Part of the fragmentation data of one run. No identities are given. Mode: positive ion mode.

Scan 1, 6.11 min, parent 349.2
m/z  Intensity
120.1  2
127.1  2
146.0  2
148.1  2
173.0  2
188.8  2
217.0  2
235.1  2
239.1  2
265.6  2
270.3  6
276.7  2
286.5  2
346.5  2
349.2  100
349.2  2
349.3  4
349.3  2

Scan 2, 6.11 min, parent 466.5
m/z  Intensity
133.1  7
159.0  7
199.1  7
213.2  7
226.9  7
241.3  9
262.9  6
293.2  6
293.8  6
323.2  7
351.1  6
384.1  6
398.3  7
429.3  7
463.3  31
464.3  21
466.3  7
466.5  100

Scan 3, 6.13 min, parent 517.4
m/z  Intensity
171.1  4
235.0  3
243.9  4
251.1  3
277.1  4
313.0  3
389.0  4
402.2  4
402.5  6
452.2  3
486.2  4
515.4  3
515.5  4
515.5  5
517.4  100
517.5  3
517.6  3
517.7  3

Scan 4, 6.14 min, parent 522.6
m/z  Intensity
127.7  6
180.1  7
253.0  6
284.3  6
286.3  6
327.2  6
382.2  7
489.8  6
509.4  6
519.3  11
519.4  8
519.8  11
519.8  10
520.3  13
520.6  7
520.8  6
522.3  24
522.6  100

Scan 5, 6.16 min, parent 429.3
m/z  Intensity
122.9  7
159.0  9
176.0  4
227.0  31
227.9  5
229.0  4
294.4  7
311.3  6
325.3  4
337.3  4
361.2  5
369.2  5
427.3  3
427.4  4
429.1  3
429.3  100
429.4  5

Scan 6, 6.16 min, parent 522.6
m/z  Intensity
185.0  4
195.1  5
201.0  4
214.1  5
226.9  5
263.1  5
270.3  4
309.2  5
361.1  6
419.2  7
490.0  6
519.3  6
519.4  5
520.3  5
520.6  7
522.3  11
522.6  100
522.7  6

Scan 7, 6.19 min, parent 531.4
m/z  Intensity
363.2  6
463.2  7
466.1  7
497.3  5
509.3  10
529.3  7
529.4  5
529.8  6
531.2  6
531.4  100
531.5  5

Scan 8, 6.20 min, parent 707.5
m/z  Intensity
159.0  5
226.9  5
228.0  6
242.9  5
294.9  6
363.9  4
398.8  4
430.9  6
431.9  6
540.9  4
569.2  4
575.8  4
629.8  5
636.9  10
642.0  4
705.5  6
707.4  5
707.5  100

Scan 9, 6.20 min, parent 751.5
m/z  Intensity
136.1  8
227.0  6
242.9  6
266.0  6
289.1  5
309.1  7
335.3  7
355.3  6
372.2  7
591.3  8
610.8  5
709.4  11
711.4  6
717.4  5
747.9  7
748.1  6
749.5  5
751.5  100

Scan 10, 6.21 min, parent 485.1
m/z  Intensity
346.1  9
369.9  7
371.2  8
416.3  10
453.3  8
453.8  10
467.4  10
470.4  7
482.3  8
482.6  8
482.8  24
483.0  8
483.3  10
485.1  100
485.5  8

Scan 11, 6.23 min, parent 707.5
m/z  Intensity
216.9  5
246.1  5
349.2  6
369.2  5
383.7  5
402.3  7
434.9  6
438.9  7
447.9  5
508.4  5
566.9  5
573.1  6
703.5  5
705.5  6
705.5  5
707.4  5
707.4  8
707.5  100

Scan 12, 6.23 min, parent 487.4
m/z  Intensity
120.2  9
162.9  7
169.1  7
227.0  6
291.2  6
303.9  5
350.2  7
373.9  7
421.2  5
423.8  6
428.4  6
484.8  6
485.1  24
485.3  6
485.8  7
487.1  5
487.4  100
487.4  6

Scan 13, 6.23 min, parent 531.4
m/z  Intensity
136.1  5
231.9  5
263.1  5
279.2  7
280.2  7
362.9  5
377.2  5
430.9  6
430.9  5
431.9  6
439.8  7
497.8  6
502.9  6
528.5  6
529.4  5
529.6  5
531.4  100
531.5  5

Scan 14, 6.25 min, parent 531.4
m/z  Intensity
127.0  3
226.9  3
235.1  2
244.9  2
294.9  2
398.9  2
463.3  2
473.1  2
497.3  3
528.1  3
528.8  2
529.3  2
529.8  5
531.1  2
531.3  2
531.4  100
531.5  2
531.6  3

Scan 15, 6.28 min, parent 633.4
m/z  Intensity
159.0  17
227.0  34
228.0  7
264.5  7
286.0  8
341.0  8
362.9  59
364.9  8
366.1  7
385.2  7
410.3  8
430.9  7
430.9  21
447.9  9
498.9  8
631.4  16
633.4  100
633.6  8

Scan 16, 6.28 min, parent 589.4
m/z  Intensity
252.9  7
385.2  6
453.2  4
503.8  7
521.4  6
543.4  4
554.9  6
556.9  7
557.4  6
574.6  6
586.4  9
587.4  6
587.4  14
587.6  4
589.4  100
589.5  7

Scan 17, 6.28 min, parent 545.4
m/z  Intensity
263.1  8
268.5  7
270.0  7
281.2  10
282.9  8
305.1  11
305.2  9
330.9  10
399.8  8
402.7  9
476.3  7
500.4  9
511.3  12
511.8  9
541.8  8
542.8  9
543.4  16
545.4  100

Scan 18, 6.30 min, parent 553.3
m/z  Intensity
134.1  5
146.1  4
177.1  3
212.2  3
221.2  3
229.1  3
416.8  4
419.2  5
420.2  3
482.8  3
483.4  3
485.0  3
501.5  4
514.3  3
519.3  3
519.3  3
553.3  100
553.5  3

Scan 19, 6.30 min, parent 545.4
m/z  Intensity
133.1  5
188.1  6
227.0  6
235.1  5
293.1  6
305.1  6
306.2  7
427.2  7
433.4  6
449.2  6
484.2  6
510.8  8
511.8  6
541.8  8
542.6  6
543.4  8
545.1  6
545.4  100

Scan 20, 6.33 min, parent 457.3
m/z  Intensity
259.1  7
319.2  7
351.2  7
360.2  8
390.2  8
414.2  7
429.7  8
454.3  7
455.4  8
455.5  7
457.3  100
457.5  8

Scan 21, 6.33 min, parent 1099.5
m/z  Intensity
226.9  27
243.9  9
345.2  8
370.3  8
420.9  8
430.9  8
485.9  9
556.9  8
569.2  100
570.2  48
571.2  18
741.8  9
796.9  10
828.8  8
933.8  10
952.7  9
1035.8  8
1048.6  9

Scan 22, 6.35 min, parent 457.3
m/z  Intensity
84.5  5
184.9  7
219.1  6
219.2  5
226.9  5
252.9  5
291.4  7
345.8  7
371.2  5
438.0  5
439.8  5
455.2  6
456.9  5
457.3  100
457.4  4

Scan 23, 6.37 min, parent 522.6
m/z  Intensity
144.1  3
185.9  3
252.9  3
271.3  3
317.2  3
371.2  3
407.2  3
417.2  3
436.2  3
444.4  3
453.2  3
490.3  3
490.8  3
519.3  4
519.8  6
520.3  3
520.6  4
522.6  100

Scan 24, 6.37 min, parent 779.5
m/z  Intensity
159.0  18
226.9  10
302.2  8
379.9  7
405.6  8
431.3  8
442.9  8
447.9  9
494.6  9
520.6  7
575.6  7
708.5  7
710.5  11
735.5  7
746.0  7
776.8  7
779.3  7
779.5  100

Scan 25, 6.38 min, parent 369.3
m/z  Intensity
221.3  11
235.1  10
244.7  9
289.2  10
301.2  8
321.2  14
324.3  8
325.3  9
329.2  8
352.4  9
366.4  19
367.2  8
369.2  8
369.2  12
369.3  100
369.4  5

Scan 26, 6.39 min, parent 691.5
m/z  Intensity
123.1  6
216.9  7
226.9  19
257.0  6
313.1  5
353.3  8
362.9  9
472.9  5
479.2  6
488.9  7
532.2  5
558.6  5
688.4  6
688.9  5
689.4  6
691.5  100
691.5  8
691.8  7

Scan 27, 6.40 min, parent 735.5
m/z  Intensity
159.0  8
174.9  11
226.9  27
229.2  8
301.2  7
321.0  8
353.3  8
376.3  8
430.9  13
447.9  8
494.6  8
599.1  9
605.4  10
689.5  9
702.9  18
732.8  13
733.5  9
735.5  100

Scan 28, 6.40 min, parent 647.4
m/z  Intensity
159.0  6
226.9  15
262.9  5
263.1  7
310.8  5
336.9  7
412.9  5
442.9  7
526.1  5
530.8  7
573.9  5
579.2  7
598.4  7
601.4  5
614.4  7
614.9  5
644.4  6
647.4  100

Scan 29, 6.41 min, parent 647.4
m/z  Intensity
159.0  6
162.9  6
201.0  6
218.9  6
226.9  9
266.0  7
286.1  9
291.1  7
294.9  7
319.3  8
363.0  6
383.2  9
430.9  8
582.2  6
601.4  7
643.9  8
645.4  7
647.4  100

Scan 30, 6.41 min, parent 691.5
m/z  Intensity
226.9  18
286.2  7
300.9  10
352.3  8
420.9  12
430.9  14
489.9  8
620.9  10
624.3  8
624.4  8
627.2  8
645.5  8
656.3  7
687.5  8
689.5  13
691.5  100
691.6  8
691.8  17

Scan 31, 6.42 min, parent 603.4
m/z  Intensity
154.3  6
159.0  7
227.0  5
298.9  7
334.3  5
362.9  8
430.9  8
431.9  6
472.9  6
575.4  6
599.5  6
600.4  6
600.5  6
603.4  100
603.5  10

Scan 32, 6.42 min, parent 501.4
m/z  Intensity
151.9  7
159.0  16
182.9  8
184.9  8
227.0  45
228.0  13
264.1  6
294.9  7
321.9  9
362.9  15
363.9  7
427.2  7
463.2  7
498.3  9
498.8  7
499.3  11
499.4  7
501.4  100

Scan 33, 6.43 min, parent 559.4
m/z  Intensity
159.0  8
216.9  11
227.0  12
279.2  8
331.9  9
352.9  6
357.2  9
423.2  10
488.1  8
513.4  8
526.3  12
555.5  8
556.3  12
556.8  7
557.4  6
557.4  8
557.5  9
559.4  100

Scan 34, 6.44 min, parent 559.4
m/z  Intensity
295.9  6
357.0  6
400.9  5
424.8  6
463.2  5
492.2  6
556.9  5
557.4  11
557.5  5
559.1  8
559.2  6
559.4  100
559.5  10
559.6  6

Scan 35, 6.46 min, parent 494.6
m/z  Intensity
59.6  6
122.8  6
159.0  5
220.9  7
227.0  12
242.3  6
247.0  5
281.7  6
283.2  5
288.9  7
359.1  6
362.9  6
492.5  10
494.3  6
494.6  100

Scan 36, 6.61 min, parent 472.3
m/z  Intensity
140.1  20
172.1  23
203.0  21
226.9  26
233.2  22
258.3  20
261.0  22
268.9  22
304.8  23
306.9  21
335.2  19
336.9  18
438.3  29
445.0  22
459.8  21
462.8  30
472.2  19
472.3  100

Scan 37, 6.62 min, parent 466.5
m/z  Intensity
151.1  3
159.0  4
233.2  2
239.1  2
252.0  3
266.0  3
329.9  3
331.9  2
334.3  3
385.2  4
396.1  3
401.1  3
430.9  6
463.3  3
464.2  4
464.5  2
466.3  5
466.5  100

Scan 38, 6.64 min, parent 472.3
m/z  Intensity
191.2  17
201.0  16
234.2  26
256.3  21
272.3  17
291.2  19
309.8  19
335.2  20
424.0  20
469.6  24
470.4  21
472.3  100
472.5  30
472.6  23

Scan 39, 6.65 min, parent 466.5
m/z  Intensity
60.1  4
135.0  4
205.2  4
214.3  5
239.2  4
379.5  5
401.3  5
442.9  4
451.8  4
455.2  4
463.2  4
464.3  4
466.2  4
466.2  4
466.3  4
466.3  7
466.5  100
466.7  5

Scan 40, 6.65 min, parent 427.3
m/z  Intensity
119.1  6
159.0  6
227.0  42
288.9  6
294.9  8
301.2  6
310.9  6
312.3  6
359.2  7
362.9  9
384.1  7
385.2  8
387.0  8
424.3  14
424.3  6
425.3  8
427.2  7
427.3  100

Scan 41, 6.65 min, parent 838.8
m/z  Intensity
159.0  21
222.2  8
226.8  7
227.0  100
227.0  9
228.0  14
294.9  8
306.5  10
362.9  14
414.9  8
430.9  29
566.9  32
634.9  11
702.9  16
770.9  12
789.5  8
838.6  20
838.8  8

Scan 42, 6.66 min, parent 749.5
m/z  Intensity
159.0  10
227.0  18
241.0  7
291.1  9
317.9  7
371.3  9
448.8  8
631.4  7
660.0  7
679.5  9
709.4  18
710.4  9
711.4  10
712.4  14
712.5  7
746.9  8
747.9  17
749.5  100

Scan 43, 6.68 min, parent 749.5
m/z  Intensity
159.0  13
362.9  9
389.9  9
499.4  9
523.9  9
650.7  10
681.4  9
709.4  23
710.4  21
711.4  10
712.4  13
716.5  27
717.0  9
746.0  15
746.8  18
747.8  15
749.5  100
749.9  10

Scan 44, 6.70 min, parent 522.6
m/z  Intensity
145.0  3
184.9  6
221.4  3
242.3  3
252.9  4
254.3  3
268.3  3
270.3  3
298.9  3
320.9  3
385.2  3
452.8  3
460.3  3
500.3  3
516.2  3
520.3  3
520.6  4
522.6  100

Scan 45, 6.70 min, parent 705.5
m/z  Intensity
159.0  19
162.9  9
227.0  32
362.9  14
373.2  11
388.2  9
430.9  39
498.9  17
565.3  8
566.9  12
636.9  11
641.2  10
660.7  8
672.4  14
701.5  9
702.4  8
702.9  9
705.5  100

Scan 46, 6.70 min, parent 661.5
m/z  Intensity
130.1  5
159.0  9
226.9  6
230.9  6
301.2  6
362.9  5
434.9  5
456.8  11
498.9  7
511.6  5
524.8  5
527.0  5
531.0  6
619.4  7
628.9  8
629.4  16
658.2  6
661.5  100

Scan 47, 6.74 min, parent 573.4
m/z  Intensity
139.1  5
163.0  5
227.0  17
240.9  5
259.0  7
301.2  5
371.2  10
430.9  6
438.2  5
439.1  6
475.1  6
475.1  5
508.1  6
511.4  5
570.4  17
570.9  6
571.4  6
573.4  100

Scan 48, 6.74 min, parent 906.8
m/z  Intensity
119.1  9
159.0  19
227.0  100
239.0  9
341.0  9
362.9  30
407.9  10
430.9  19
489.1  10
498.9  14
522.6  9
634.9  13
702.9  21
739.0  13
838.8  13
840.6  10
863.6  12
905.0  10

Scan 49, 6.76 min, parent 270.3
m/z  Intensity
72.5  5
134.0  6
142.1  5
151.0  5
178.1  4
186.2  4
244.9  4
256.9  4
268.2  5
270.3  100
270.3  15
270.3  5

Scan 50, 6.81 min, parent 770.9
m/z  Intensity
159.0  25
195.0  9
221.1  8
227.0  100
228.0  8
362.9  29
430.9  39
432.9  8
498.9  39
499.9  12
566.9  13
632.1  12
634.9  11
701.4  12
702.9  8
766.5  9
768.5  8
770.9  8

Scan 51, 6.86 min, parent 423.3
m/z  Intensity
159.0  6
212.6  7
216.9  9
346.2  5
385.2  3
420.7  5
421.2  4
421.3  4
423.2  5
423.2  5
423.2  4
423.3  100

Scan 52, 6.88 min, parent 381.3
m/z  Intensity
108.0  3
109.1  3
110.1  2
145.9  2
147.9  3
176.0  2
227.0  3
233.4  2
250.7  3
291.2  2
298.5  2
301.4  2
311.1  2
321.3  2
362.8  2
378.3  2
379.4  2
381.3  100

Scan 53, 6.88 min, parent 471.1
m/z  Intensity
116.1  13
172.1  30
173.1  11
174.1  5
227.0  5
267.0  5
268.0  5
286.0  5
288.0  7
335.0  5
397.2  7
468.3  8
468.5  8
469.3  5
469.3  5
471.1  100
471.3  21
471.4  25

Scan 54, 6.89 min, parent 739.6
m/z  Intensity
159.0  11
160.0  7
227.0  21
291.3  5
299.8  6
315.2  6
380.0  6
381.3  100
382.3  30
382.4  6
385.2  6
430.9  5
605.8  6
648.7  5
709.1  5
736.5  12
737.5  10
739.5  6

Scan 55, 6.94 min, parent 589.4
m/z  Intensity
159.0  7
184.9  8
227.0  16
235.1  16
252.9  13
320.9  11
362.9  7
388.9  9
426.6  7
472.9  8
555.4  9
570.3  8
587.2  7
587.4  100
587.6  12
589.4  31
589.4  31
589.5  13

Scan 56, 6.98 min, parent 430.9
m/z  Intensity
91.0  6
159.0  19
226.0  5
226.9  4
227.0  100
228.0  11
229.0  4
229.7  4
302.2  6
362.2  4
381.2  4
411.1  4
428.2  4
428.3  5
428.7  5
429.3  5
429.3  5
431.3  11

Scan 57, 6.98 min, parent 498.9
m/z  Intensity
159.0  32
227.0  100
228.0  14
233.2  9
252.9  10
294.9  11
296.2  7
299.0  7
362.9  21
430.9  6
495.6  9
496.3  17
496.4  10
496.4  8
496.6  7
496.8  13
496.9  8
497.3  7

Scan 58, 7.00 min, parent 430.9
m/z  Intensity
138.1  5
159.0  15
216.4  5
227.0  100
228.0  7
242.3  7
254.1  5
295.0  6
311.3  7
320.9  10
362.9  9
367.2  6
428.4  5
428.4  5
429.3  9
430.8  8
431.2  5
431.3  12

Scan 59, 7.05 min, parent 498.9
m/z  Intensity
159.0  14
184.9  8
188.1  7
227.0  100
294.9  14
362.9  17
388.8  6
430.9  11
434.9  7
467.8  7
486.4  7
495.6  20
495.8  6
496.4  7
496.6  7
497.3  7
497.4  8
499.3  7

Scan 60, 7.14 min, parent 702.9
m/z  Intensity
159.0  26
181.0  7
227.0  59
231.9  7
242.9  15
252.9  7
294.9  7
301.2  7
345.1  7
362.9  20
422.9  8
430.9  100
432.9  8
498.9  37
566.9  15
567.9  8
574.9  7
700.4  8

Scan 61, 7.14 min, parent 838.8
m/z  Intensity
159.0  16
227.0  100
227.9  11
294.9  19
362.9  31
397.0  12
431.9  10
530.5  9
566.9  25
634.9  11
635.9  11
654.7  10
678.3  9
702.9  19
703.0  9
736.3  9
816.6  10
838.5  14

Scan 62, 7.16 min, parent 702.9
m/z  Intensity
159.0  24
160.0  5
227.0  100
227.0  7
228.0  13
288.9  5
294.9  11
362.9  19
363.9  5
364.1  8
367.1  6
430.9  43
431.9  9
498.9  20
566.9  18
567.9  6
633.5  5
634.9  5

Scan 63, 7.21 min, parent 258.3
m/z  Intensity
69.1  13
142.9  12
179.0  9
199.6  7
227.1  8
238.1  10
256.3  34
256.3  16
258.2  8
258.3  100

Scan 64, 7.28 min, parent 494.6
m/z  Intensity
159.0  7
210.3  4
227.0  29
270.3  4
270.3  4
278.9  4
288.9  5
290.8  4
301.2  4
359.2  4
362.9  6
382.3  4
478.5  4
478.5  4
492.3  4
492.5  10
494.3  4
494.6  100

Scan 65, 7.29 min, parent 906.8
m/z  Intensity
159.0  18
227.0  100
294.9  12
329.2  14
362.9  21
374.9  9
447.9  7
451.9  7
465.2  7
498.9  7
499.0  7
566.9  22
634.9  20
705.9  7
770.9  20
771.9  9
838.8  8
850.4  7

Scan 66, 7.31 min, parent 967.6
m/z  Intensity
159.0  10
216.9  5
227.0  20
292.2  6
362.9  6
418.3  6
430.9  7
486.3  6
494.6  21
495.3  100
495.6  16
496.3  25
497.2  5
513.3  8
828.8  6
880.7  6
899.7  6
967.6  21

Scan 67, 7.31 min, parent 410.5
m/z  Intensity
92.6  20
137.1  20
159.0  14
171.0  18
208.9  18
226.9  18
235.1  21
242.3  20
277.9  21
298.9  21
301.1  36
323.1  18
341.1  16
363.4  17
371.2  13
408.3  25
410.5  100
410.6  16

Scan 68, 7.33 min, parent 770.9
m/z  Intensity
73.0  11
159.0  35
195.0  12
226.9  100
243.9  10
263.2  11
352.9  10
362.9  25
413.3  22
430.9  42
498.9  39
566.9  42
634.9  26
686.4  18
702.9  18
703.0  19
762.8  12
769.3  11

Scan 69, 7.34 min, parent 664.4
m/z  Intensity
159.0  10
166.1  7
172.1  6
227.0  34
228.0  6
254.1  6
362.9  13
430.9  11
495.3  6
498.9  6
524.8  7
530.9  7
592.8  6
629.4  8
651.9  6
661.5  13
662.4  15
664.4  100

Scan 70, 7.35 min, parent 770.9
m/z  Intensity
91.5  8
159.0  51
227.0  100
362.9  23
413.3  12
430.6  10
430.9  35
498.9  60
499.9  14
500.9  9
533.3  10
566.9  27
567.9  14
634.9  16
647.3  10
686.5  10
702.9  18
767.8  9

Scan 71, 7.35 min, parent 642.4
m/z  Intensity
143.6  6
203.0  6
227.0  9
251.1  6
287.3  7
301.2  6
301.2  6
302.2  7
392.3  5
442.9  5
498.9  6
506.9  7
574.9  6
602.8  6
639.4  5
639.9  10
642.3  6
642.4  100

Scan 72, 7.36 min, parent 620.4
m/z  Intensity
146.1  15
147.1  8
148.1  9
159.0  11
216.9  8
227.0  13
248.1  6
263.1  6
320.9  7
327.2  6
340.4  11
413.3  9
420.8  6
430.9  8
500.9  7
617.5  9
618.4  14
620.4  100

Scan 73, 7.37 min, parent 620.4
m/z  Intensity
158.5  3
174.9  3
182.9  3
227.0  5
284.8  3
320.3  9
361.3  2
390.9  3
420.9  3
430.9  3
483.8  3
617.9  3
617.9  10
618.4  3
620.2  3
620.4  100
620.6  3
620.6  3

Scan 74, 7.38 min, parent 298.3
m/z  Intensity
159.0  3
182.9  8
184.9  10
185.9  2
186.9  3
195.1  3
247.2  4
258.3  3
279.2  3
287.1  3
298.2  3
298.3  100
298.4  3

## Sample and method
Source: Cyanobacteria
Instrument: maXis
Study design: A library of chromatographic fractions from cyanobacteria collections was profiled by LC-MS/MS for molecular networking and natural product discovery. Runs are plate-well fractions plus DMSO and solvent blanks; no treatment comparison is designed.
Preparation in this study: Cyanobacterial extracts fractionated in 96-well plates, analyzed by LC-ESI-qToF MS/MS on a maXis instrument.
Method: LC-ESI-qToF MS/MS, maXis
Dataset: Cyanobacteria
MassIVE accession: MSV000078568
